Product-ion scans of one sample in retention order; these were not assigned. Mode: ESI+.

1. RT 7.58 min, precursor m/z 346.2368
346.2364 (100), 311.7128 (19), 310.2060 (40), 301.1997 (14), 271.1165 (9), 265.1806 (19), 233.1040 (17), 223.1293 (22), 219.0923 (8), 209.1218 (11), 200.1221 (12)

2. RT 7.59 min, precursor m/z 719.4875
719.4894 (100), 717.4284 (3), 715.9485 (6), 713.7274 (5), 650.0596 (4), 632.3247 (4), 629.4702 (4), 624.2881 (3), 621.1208 (4), 615.3539 (5), 494.7824 (5), 467.2668 (4), 442.7105 (3), 402.0277 (4), 359.2270 (4), 309.2708 (5), 251.0748 (4), 196.0806 (4), 151.0889 (6), 149.1347 (4), 133.0828 (5), 81.0280 (5)

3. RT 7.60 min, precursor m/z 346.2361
346.2350 (100), 310.7106 (13), 310.2074 (15), 291.1562 (7), 291.1396 (5), 286.8665 (11), 282.8633 (7), 277.1342 (8), 276.1773 (12), 274.1768 (23), 270.2680 (15), 257.1034 (2), 238.1434 (2), 237.9223 (3), 233.1076 (7), 219.0849 (7), 129.0221 (9), 122.1005 (8)

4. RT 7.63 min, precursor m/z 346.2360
346.2380 (100), 331.2137 (8), 310.7149 (13), 310.2067 (54), 309.1158 (5), 301.2021 (3), 300.8803 (5), 298.1701 (10), 293.2318 (3), 292.2786 (5), 274.1765 (7), 273.1479 (7), 269.2318 (6), 265.1766 (8), 255.2377 (8), 237.0971 (9), 231.0904 (6), 226.2173 (5), 199.0640 (10), 182.1055 (8), 169.0522 (7), 163.9609 (6)

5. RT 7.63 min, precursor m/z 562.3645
562.3680 (100), 560.4863 (2), 560.3727 (5), 560.2966 (2), 560.1634 (5), 560.1323 (5), 559.8934 (7), 559.3580 (2), 559.1293 (5), 460.2444 (3), 440.2521 (3), 439.7537 (6), 375.1991 (4), 333.1907 (2), 299.1709 (3), 297.2778 (2), 283.2614 (5), 215.0221 (2), 154.0621 (2), 153.0873 (2), 133.0914 (4), 89.0586 (6)

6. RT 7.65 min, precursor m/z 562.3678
562.3630 (100), 560.3990 (10), 560.1285 (10), 559.4072 (5), 559.3739 (10), 559.1226 (8), 529.0794 (6), 519.9872 (5), 481.2557 (6), 440.2674 (8), 439.2514 (6), 418.2506 (7), 298.2837 (7), 297.3058 (6), 297.2754 (4), 286.2188 (5), 255.2359 (8), 225.2535 (5), 177.1110 (7), 133.0856 (10), 118.0833 (5), 99.1141 (5)

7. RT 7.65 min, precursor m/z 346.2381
346.2365 (100), 330.1649 (7), 310.7089 (10), 310.2119 (10), 277.1315 (8), 274.1806 (9), 273.1670 (5), 270.2616 (2), 269.2516 (24), 245.1668 (17), 238.1457 (9), 219.0890 (8), 202.1140 (4), 167.0438 (13), 155.0840 (12)

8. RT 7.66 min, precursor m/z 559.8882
557.4042 (100), 557.1268 (30), 551.9025 (36), 551.8699 (56), 551.3868 (51), 518.9325 (27), 439.7532 (28), 439.2549 (49), 437.2431 (32), 400.8389 (31), 335.2966 (33), 320.9058 (27), 308.0940 (53), 306.1569 (35), 299.0678 (28), 274.1793 (57), 263.1674 (36), 259.9312 (47), 233.0516 (38), 225.2562 (36), 133.0849 (86), 115.0724 (50)

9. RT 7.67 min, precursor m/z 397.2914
397.2942 (100), 395.2718 (4), 380.3147 (9), 380.1749 (7), 378.4194 (4), 367.2023 (3), 354.1926 (7), 321.0443 (2), 271.9503 (12), 254.0693 (6), 251.2370 (6), 233.1092 (11), 222.0865 (10), 210.0906 (10), 149.0284 (9), 132.0991 (12)

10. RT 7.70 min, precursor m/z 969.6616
969.6685 (100), 967.7069 (1), 967.6254 (3), 966.7358 (2), 965.7687 (3), 954.8484 (3), 951.1339 (2), 929.4858 (1), 878.9578 (1), 872.6780 (2), 814.4496 (1), 670.4651 (2), 665.4602 (2), 554.7913 (2), 511.4169 (1), 508.9705 (2), 482.8608 (2), 460.2416 (2), 435.3222 (3), 397.2175 (2), 306.8670 (2), 133.0855 (2)

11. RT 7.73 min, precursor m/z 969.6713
969.6686 (100), 967.6713 (9), 967.6141 (9), 951.6372 (8), 923.6061 (9), 922.0336 (10), 860.1467 (7), 849.5270 (10), 843.5277 (8), 829.5199 (8), 799.4821 (9), 781.4861 (8), 728.5042 (11), 723.7824 (13), 689.3445 (8), 529.3661 (7), 450.2491 (14), 437.3633 (13), 291.1947 (9), 277.0826 (13), 240.1311 (8), 171.1373 (13)

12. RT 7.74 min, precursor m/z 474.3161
474.3152 (100), 472.7551 (8), 472.0919 (9), 470.4500 (9), 463.8242 (8), 452.7076 (11), 439.3490 (6), 351.1967 (11), 310.2349 (9), 299.2628 (9), 289.9846 (9), 287.1512 (8), 261.1182 (16), 254.1417 (8), 210.1574 (7), 193.1577 (15), 188.1049 (15), 183.0915 (9), 163.0747 (5), 127.1492 (16), 119.0966 (9), 113.1274 (12)

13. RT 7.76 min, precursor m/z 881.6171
881.6190 (100), 879.5578 (2), 878.6656 (1), 862.9951 (1), 839.5756 (1), 837.6057 (1), 822.4219 (1), 775.6118 (1), 760.9819 (2), 754.6349 (1), 670.9106 (2), 657.3526 (1), 558.2902 (1), 523.9964 (1), 522.8336 (1), 469.3113 (1), 401.8679 (1), 398.2556 (1), 346.1833 (1), 226.2669 (1), 189.0439 (1), 175.1361 (1)

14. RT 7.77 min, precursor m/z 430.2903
430.2911 (100), 428.3727 (4), 428.2770 (5), 427.7833 (12), 418.2194 (3), 407.2157 (2), 388.1488 (3), 332.8395 (3), 327.2000 (4), 309.2730 (3), 283.2668 (2), 185.1350 (4), 166.0865 (5), 164.0241 (5), 162.0205 (10), 142.1637 (4), 133.0876 (7), 127.1485 (4), 111.0993 (5)

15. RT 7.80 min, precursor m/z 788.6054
788.6066 (100), 772.3804 (3), 771.5869 (4), 771.4304 (4), 762.9846 (3), 735.2814 (4), 733.6436 (4), 717.5160 (10), 657.5055 (4), 653.3849 (4), 596.2352 (3), 595.3368 (3), 585.2677 (3), 459.3016 (4), 452.3868 (5), 415.2501 (4), 313.2777 (4), 284.1772 (5), 225.2579 (5), 184.0787 (5), 177.1272 (5), 133.0840 (3)

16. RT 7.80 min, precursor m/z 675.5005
675.5015 (100), 673.4836 (34), 672.9693 (3), 672.4808 (3), 672.4254 (3), 658.9613 (3), 646.4581 (3), 645.4529 (11), 604.4500 (5), 603.4418 (9), 585.4360 (9), 558.8668 (3), 546.7875 (3), 451.3816 (3), 441.3208 (4), 429.2881 (3), 328.2107 (3), 301.1534 (2), 176.0275 (4), 141.0903 (3), 129.1265 (3), 117.0881 (3)

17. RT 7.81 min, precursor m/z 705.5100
705.5107 (100), 704.3059 (1)

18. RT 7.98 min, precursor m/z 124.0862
124.1468 (6), 124.1143 (7), 124.0867 (100), 124.0400 (10), 123.9611 (3), 123.0922 (29)

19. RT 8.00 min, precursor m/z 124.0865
124.0867 (100), 124.0298 (5), 123.7407 (1), 123.0917 (21)

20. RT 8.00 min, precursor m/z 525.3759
525.3743 (100), 523.5930 (2), 523.3997 (1), 522.6295 (2), 522.5968 (2), 522.4319 (2), 509.3829 (4), 507.4210 (3), 482.9447 (2), 482.2087 (1), 477.9045 (2), 439.3556 (2), 435.3701 (2), 393.3383 (2), 387.2695 (1), 380.2875 (4), 261.1411 (3), 244.0006 (11), 201.0880 (2), 155.1056 (3), 109.0651 (3), 101.0609 (3)

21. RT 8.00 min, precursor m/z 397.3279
397.3242 (100), 395.2299 (10), 380.8210 (5), 380.7220 (5), 290.2095 (3), 287.1441 (5), 261.0762 (7), 233.1212 (4), 177.0090 (9)

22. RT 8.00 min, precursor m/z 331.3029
331.2998 (100), 329.2013 (15), 314.2978 (4), 313.2896 (8), 304.8415 (2), 289.1758 (13), 218.0079 (7), 140.1066 (15), 135.0829 (13)

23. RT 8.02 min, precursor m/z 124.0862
124.0873 (100), 83.0670 (5)

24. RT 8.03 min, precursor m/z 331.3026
331.3070 (100), 329.2826 (7), 329.2026 (19), 314.2850 (3), 313.3132 (12), 285.8152 (20), 258.8688 (12), 218.8671 (9), 121.0674 (15), 83.0849 (11)

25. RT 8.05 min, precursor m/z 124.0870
124.1187 (7), 124.0870 (100), 123.0962 (12)

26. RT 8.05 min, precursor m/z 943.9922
943.9816 (100), 928.5457 (10), 925.5204 (7), 858.6269 (7), 857.2878 (11), 850.5433 (7), 778.7806 (6), 762.2626 (7), 753.9927 (9), 750.5519 (6), 747.5829 (8), 739.7584 (8), 701.4268 (7), 610.3074 (7), 537.3920 (8), 530.7131 (6), 499.2643 (7), 414.2122 (8), 371.2238 (8), 291.1410 (8), 227.1801 (11), 103.0775 (7)

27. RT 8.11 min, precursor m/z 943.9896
943.9875 (100), 905.5449 (5), 892.3956 (12), 891.3981 (17), 847.8971 (9), 747.5545 (29), 740.5906 (5), 702.6367 (5), 668.8221 (5), 611.3304 (5), 591.9171 (5), 584.1527 (6), 527.1372 (8), 497.1337 (7), 453.8393 (7), 387.2617 (6), 355.1490 (7), 284.1624 (9), 272.9693 (12), 242.8553 (14), 177.1143 (12), 115.0777 (11)

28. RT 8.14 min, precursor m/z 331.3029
331.3016 (100), 328.8434 (14), 313.2948 (13), 311.8259 (8), 295.2758 (15), 267.8817 (7), 265.8952 (10), 178.9594 (10), 113.0801 (11), 97.0486 (10), 81.0705 (14)

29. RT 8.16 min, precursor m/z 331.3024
331.3045 (100), 313.2872 (15), 258.9715 (23), 218.8805 (14), 156.1395 (23), 125.1259 (13)

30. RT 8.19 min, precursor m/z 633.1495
633.1428 (100), 631.4955 (40), 631.4034 (16), 630.4656 (26), 630.4263 (14), 601.4653 (19), 584.2024 (25), 563.7375 (17), 529.4205 (18), 519.3389 (16), 505.7953 (43), 395.3122 (22), 388.2494 (42), 378.1962 (18), 373.0998 (21), 363.2946 (14), 347.1550 (17), 329.2447 (24), 226.0417 (26), 184.0762 (33), 133.0853 (32), 117.0876 (28)

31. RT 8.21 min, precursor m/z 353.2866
353.2855 (74), 351.2194 (34), 349.3348 (39), 337.2383 (22), 332.3079 (34), 331.3060 (100), 313.2960 (66), 260.0299 (45), 247.2943 (36), 233.0731 (31), 157.1179 (41), 121.0999 (59), 111.1156 (53)

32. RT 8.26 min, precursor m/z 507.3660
507.3648 (100), 505.4019 (11), 489.8246 (11), 481.0880 (5), 464.6730 (10), 414.7765 (7), 406.1948 (7), 398.8010 (7), 394.3002 (8), 335.2440 (9), 313.2816 (10), 253.1277 (7), 222.0590 (9), 207.1022 (12), 193.0859 (10)

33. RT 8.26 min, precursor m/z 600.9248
599.4172 (58), 599.3813 (31), 598.8998 (47), 598.4016 (46), 533.3817 (42), 487.3444 (53), 471.3362 (48), 463.3424 (40), 422.7960 (47), 418.8571 (41), 403.1864 (52), 375.1593 (38), 349.2671 (37), 321.2330 (31), 284.8136 (49), 264.0848 (44), 240.8723 (64), 215.1864 (54), 209.0121 (44), 133.9778 (48), 117.0929 (51), 99.0812 (100)

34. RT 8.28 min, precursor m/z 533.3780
525.2905 (29), 371.7981 (72), 339.2944 (68), 295.2621 (92), 253.1240 (53), 184.8915 (69), 140.0685 (73), 127.0733 (61), 82.9483 (100)

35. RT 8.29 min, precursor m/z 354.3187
354.3188 (20), 352.7982 (12), 349.3067 (15), 338.8726 (15), 332.3134 (16), 331.3051 (100), 316.2965 (12), 313.2873 (32), 309.3521 (15), 301.3005 (24), 286.9927 (19), 286.8177 (13), 284.8136 (19), 268.1532 (14), 253.2804 (16), 236.8588 (12), 211.0166 (6), 208.9036 (11), 197.1069 (15), 131.0868 (15), 118.0833 (4), 101.0422 (16)

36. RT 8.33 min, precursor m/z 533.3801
533.3778 (100), 531.4479 (12), 531.3946 (35), 531.3206 (27), 422.7997 (21), 395.7346 (27), 390.0039 (12), 377.2550 (36), 313.2711 (29), 278.0661 (19), 251.1615 (21), 231.1301 (21), 229.1406 (24), 212.9102 (23), 195.0963 (30), 158.9605 (6), 137.0570 (28)

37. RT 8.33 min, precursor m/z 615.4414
615.4417 (100), 613.4286 (26), 593.1805 (7), 580.6249 (10), 578.2302 (6), 556.4114 (11), 497.3424 (12), 467.3440 (14), 445.1511 (8), 442.7503 (8), 414.8047 (15), 410.0568 (6), 357.0831 (11), 336.2603 (19), 333.3085 (12), 271.1536 (8), 269.9847 (14), 233.1848 (15), 220.8691 (19), 203.1846 (10), 184.8886 (9), 89.0683 (13)

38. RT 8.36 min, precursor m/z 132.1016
132.1040 (100), 124.9657 (21), 120.0282 (37), 119.1432 (11), 116.9741 (22), 111.0215 (30), 109.0167 (33), 100.0122 (44), 98.9597 (18)

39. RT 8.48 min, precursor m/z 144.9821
144.9792 (44), 121.9684 (100)

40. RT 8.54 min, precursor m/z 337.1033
337.1017 (100), 335.2984 (12), 335.1633 (5), 321.3189 (14), 311.9777 (2), 311.8834 (7), 253.9968 (14), 133.0637 (20), 97.1029 (5)

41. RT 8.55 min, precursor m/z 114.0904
114.0919 (100), 111.5098 (4)

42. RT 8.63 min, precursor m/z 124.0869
124.1344 (5), 124.0879 (100), 123.0908 (12)

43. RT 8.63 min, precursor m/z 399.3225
397.2759 (40), 396.9796 (35), 359.1691 (56), 356.7658 (30), 343.8103 (96), 325.3213 (69), 296.3009 (58), 291.2296 (49), 285.0780 (100), 284.8368 (77), 282.2729 (91), 281.1228 (52), 271.2268 (61), 253.0741 (82), 184.8864 (44), 133.9693 (75), 133.1218 (94), 103.0782 (98)

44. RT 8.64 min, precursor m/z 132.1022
132.1051 (100), 115.9623 (45), 112.0216 (44), 111.0366 (39), 101.0100 (30), 100.9572 (19), 86.1075 (32), 86.0874 (20)

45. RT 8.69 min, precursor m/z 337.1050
337.1057 (100), 335.3246 (11), 335.1989 (9), 317.2106 (13), 300.8699 (13), 279.2218 (12), 251.1639 (20), 248.1402 (12), 230.8724 (15), 140.0667 (4), 101.0585 (11)

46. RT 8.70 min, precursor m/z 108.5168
101.7623 (18), 101.1619 (11), 90.5053 (100), 74.9407 (78)

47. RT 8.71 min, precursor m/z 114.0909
114.0902 (100), 114.0546 (9), 113.0496 (18)

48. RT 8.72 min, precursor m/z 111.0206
108.9122 (100)

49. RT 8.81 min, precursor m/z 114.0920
114.0921 (100), 111.5113 (12)

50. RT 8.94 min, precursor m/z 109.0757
109.0751 (100), 108.5205 (17)

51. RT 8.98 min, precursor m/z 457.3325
457.3334 (100), 390.1896 (10), 387.0782 (10), 383.2890 (20), 341.2910 (10), 311.0268 (12), 287.1636 (7), 273.1472 (13), 257.1909 (14), 257.1715 (10), 190.8934 (12), 188.9042 (8), 145.1240 (10), 110.9999 (2)

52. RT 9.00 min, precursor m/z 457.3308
457.3336 (100), 455.3504 (13), 455.3208 (29), 370.2175 (18), 319.2426 (21), 284.1414 (32), 257.7108 (32), 237.0994 (27), 209.9123 (21), 191.1806 (30), 191.1221 (7), 172.0483 (24), 102.8768 (6), 85.0642 (25)

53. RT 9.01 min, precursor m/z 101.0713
101.2349 (4), 101.1944 (6), 101.1446 (5), 101.0704 (100), 100.5098 (16)

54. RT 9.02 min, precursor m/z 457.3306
457.3259 (100), 455.4037 (8), 449.7005 (7), 448.5242 (3), 441.3175 (5), 401.2807 (14), 388.2748 (15), 342.0596 (5), 290.8327 (21), 281.0887 (15), 257.1722 (12), 101.0557 (4)

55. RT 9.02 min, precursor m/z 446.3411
401.2938 (23), 387.2891 (44), 384.2767 (41), 383.2801 (69), 361.2973 (31), 359.0199 (34), 329.2349 (37), 313.2610 (36), 312.2320 (35), 311.2166 (18), 289.2391 (27), 189.1684 (40), 152.0821 (19), 145.1252 (100), 141.1646 (33), 85.0986 (54)

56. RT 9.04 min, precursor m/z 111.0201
109.5144 (100)

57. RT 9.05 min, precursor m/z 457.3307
457.3336 (100), 455.3291 (23), 454.8274 (32), 442.3257 (17), 418.1506 (18), 387.2529 (29), 352.2581 (13), 331.2172 (32), 330.0500 (19), 329.2368 (29), 327.2142 (18), 309.8372 (18), 288.8930 (17), 288.8137 (7), 232.9035 (27), 188.9055 (22), 145.1231 (16), 132.9867 (15)

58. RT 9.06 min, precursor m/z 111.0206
97.0088 (100)

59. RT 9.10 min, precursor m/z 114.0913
114.0907 (100), 102.0116 (11)

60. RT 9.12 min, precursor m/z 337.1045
337.1052 (100), 335.2216 (4), 317.7818 (8), 316.9864 (8), 296.9676 (10), 293.0203 (14), 253.0760 (4), 101.0698 (19)

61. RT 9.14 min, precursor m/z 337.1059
337.1042 (100), 335.2511 (9), 321.3113 (20), 263.1266 (20), 200.0914 (16), 99.0604 (13)

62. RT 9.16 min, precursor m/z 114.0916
114.1749 (4), 114.0917 (100), 114.0528 (10)

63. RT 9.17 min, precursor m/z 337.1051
337.1066 (100), 335.2462 (5), 335.1927 (16), 184.8844 (8)

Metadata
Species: Homo sapiens
Instrument: maXis
Preparation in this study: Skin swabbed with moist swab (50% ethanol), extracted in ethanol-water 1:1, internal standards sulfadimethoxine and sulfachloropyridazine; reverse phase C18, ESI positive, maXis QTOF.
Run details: clinical group: healthy; material: facial skin swab; extract: ethanol-water 1:1; method: C18 reverse phase, ESI positive, maXis
Dataset: Shiseido skin samples
